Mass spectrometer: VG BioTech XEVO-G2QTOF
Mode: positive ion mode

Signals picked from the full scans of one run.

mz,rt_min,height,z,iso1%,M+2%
97.968,0.13,6.5e1,-,-,-
97.971,0.21,2.7e1,-,-,-
97.967,0.36,1.2e2,-,-,-
179.046,1.01,2.7e2,-,-,-
123.044,1.77,1.8e2,-,-,-
119.048,1.77,5.9e1,-,-,-
163.035,2.15,3.4e2,-,-,-
163.039,2.18,4.4e2,-,-,-
145.024,2.21,7.1e1,-,-,-
103.054,2.28,2.1e2,-,-,-
120.081,2.28,8.7e2,-,-,-
145.029,2.43,4.8e1,-,-,-
163.038,2.70,1.1e3,-,-,-
499.117,2.71,1.2e2,-,-,-
297.076,2.74,1.2e2,-,-,-
447.113,2.97,2.3e2,-,-,-
710.184,2.97,4.0e1,-,-,-
448.110,2.98,5.5e1,-,-,-
117.034,3.07,4.6e2,1,11,-
146.034,3.07,7.2e1,-,-,-
163.038,3.09,1.0e4,1,13,-
89.037,3.09,1.3e2,-,-,-
181.048,3.09,5.4e1,-,-,-
357.104,3.09,6.2e1,-,-,-
355.104,3.10,5.1e2,-,-,-
165.046,3.12,9.7e1,-,-,-
117.036,3.16,6.3e1,-,-,-
355.114,3.17,7.8e1,-,-,-
117.035,3.39,1.2e2,-,-,-
163.039,3.40,1.6e3,1,8,-
145.028,3.41,1.9e2,-,-,-
147.043,3.79,6.6e2,-,-,-
91.054,3.80,2.0e2,-,-,-
465.102,4.07,2.8e2,-,-,-
303.050,4.08,4.1e3,1,18,5
257.046,4.10,7.6e1,-,-,-
153.013,4.10,5.9e1,-,-,-
109.028,4.10,3.9e1,-,-,-
609.167,4.30,4.1e2,-,-,-
287.052,4.67,5.8e2,-,-,-
450.118,4.70,1.2e2,-,-,-
818.282,4.77,7.5e2,-,-,-
819.299,4.77,1.9e2,-,-,-
819.266,4.78,2.0e2,-,-,-
179.048,4.82,5.0e1,-,-,-
834.279,4.82,7.6e2,-,-,-
836.269,4.82,1.4e2,-,-,-
777.262,4.89,4.2e2,-,-,-
778.255,4.90,1.8e2,-,-,-
509.165,5.03,1.6e2,-,-,-
527.185,5.04,3.2e2,-,-,-
509.178,5.04,3.6e2,-,-,-
510.188,5.06,2.6e2,-,-,-
527.167,5.06,1.2e2,-,-,-
511.169,5.06,6.8e1,-,-,-
528.201,5.07,8.7e1,-,-,-
510.192,5.18,6.9e1,-,-,-
509.181,5.19,4.8e2,-,-,-
592.164,5.27,2.7e2,-,-,-
493.184,5.28,4.1e2,1,32,-
493.199,5.30,2.4e2,-,-,-
451.185,5.30,9.1e1,-,-,-
466.196,5.30,3.8e1,-,-,-
591.153,5.31,1.3e3,-,-,-
593.158,5.31,1.3e2,-,-,-
465.196,5.32,2.3e2,-,-,-
493.193,5.33,2.0e2,1,44,-
493.168,5.34,7.9e1,-,-,-
527.198,5.44,4.3e2,-,-,-
509.180,5.44,2.8e2,-,-,-
481.183,5.44,9.2e1,-,-,-
625.149,5.47,2.5e2,1,30,-
499.190,5.49,1.4e2,-,-,-
607.161,5.53,7.2e1,-,-,-
500.201,5.53,5.8e1,-,-,-
527.175,5.54,7.4e1,-,-,-
510.193,5.57,3.7e1,-,-,-
429.151,5.58,2.5e1,-,-,-
527.192,5.70,1.7e2,-,-,-
159.080,5.70,2.8e1,-,-,-
529.197,5.71,7.3e1,-,-,-
509.168,5.71,1.2e2,1,52,-
145.101,5.83,4.9e1,-,-,-
483.202,5.84,1.8e3,-,-,-
485.210,5.84,1.2e2,-,-,-
465.184,5.88,1.2e2,-,-,-
187.074,6.64,6.3e1,-,-,-
493.184,6.64,4.1e2,-,-,-
495.198,6.65,4.5e1,-,-,-
511.198,7.73,3.6e2,-,-,-
141.961,10.86,1.5e2,-,-,-
97.968,11.16,2.6e2,-,-,-
141.956,11.19,5.3e2,1,11,-
224.165,11.31,5.7e2,-,-,-
225.173,11.31,1.1e2,-,-,-
141.958,11.32,6.5e2,-,-,-
97.968,11.37,3.0e2,-,-,-
225.164,11.38,1.0e2,-,-,-
93.067,11.51,4.6e1,-,-,-
141.958,11.58,5.2e2,-,-,-
224.157,11.60,1.1e2,-,-,-
225.168,11.71,6.7e1,-,-,-
182.979,11.74,5.8e1,-,-,-
141.958,11.84,3.8e2,-,-,-
97.967,11.85,2.1e2,-,-,-
124.113,12.02,2.0e2,-,-,-
224.163,12.08,2.8e2,-,-,-
182.985,12.12,1.7e2,-,-,-
124.108,12.13,1.1e2,-,-,-
224.165,12.23,3.2e2,-,-,-
225.164,12.23,7.7e1,-,-,-
143.959,12.27,5.2e1,-,-,-
224.165,12.27,3.4e2,1,16,-
142.957,12.27,5.5e1,-,-,-
141.957,12.28,3.7e2,-,-,-
124.113,12.29,1.2e2,-,-,-
224.172,12.35,2.7e2,-,-,-
225.169,12.40,7.8e1,-,-,-
182.989,12.49,1.3e2,-,-,-
93.070,12.51,6.8e1,-,-,-
226.182,12.51,5.3e1,-,-,-
97.968,12.51,2.8e2,-,-,-
224.162,12.52,3.2e2,-,-,-
224.165,12.62,5.4e2,-,-,-
93.075,12.62,4.0e1,-,-,-
124.108,12.63,1.4e2,-,-,-
182.983,12.67,6.9e1,-,-,-
141.982,12.83,3.9e1,-,-,-
97.967,13.31,8.3e1,-,-,-
141.961,13.35,4.5e1,-,-,-
97.968,13.49,1.6e2,-,-,-
141.960,13.50,1.1e2,-,-,-
97.972,13.70,7.0e1,-,-,-
141.957,13.72,7.4e1,-,-,-
97.970,13.75,1.2e2,-,-,-
97.967,13.80,1.2e2,-,-,-
141.958,13.80,1.4e2,-,-,-
141.961,13.84,8.0e1,-,-,-
97.971,13.87,1.3e2,-,-,-
100.930,14.01,4.3e1,-,-,-
97.969,14.03,1.3e2,-,-,-
141.959,14.09,5.7e1,-,-,-
97.969,14.13,9.7e1,-,-,-
97.969,14.25,1.2e2,-,-,-
141.961,14.25,7.2e1,-,-,-
141.958,14.32,4.2e1,-,-,-
141.956,14.38,5.9e1,-,-,-
97.969,14.47,5.1e1,-,-,-
97.967,14.68,1.5e2,-,-,-
141.959,14.68,6.8e1,-,-,-
97.966,14.75,8.0e1,-,-,-
141.957,14.77,5.2e1,-,-,-
141.957,14.84,4.5e1,-,-,-
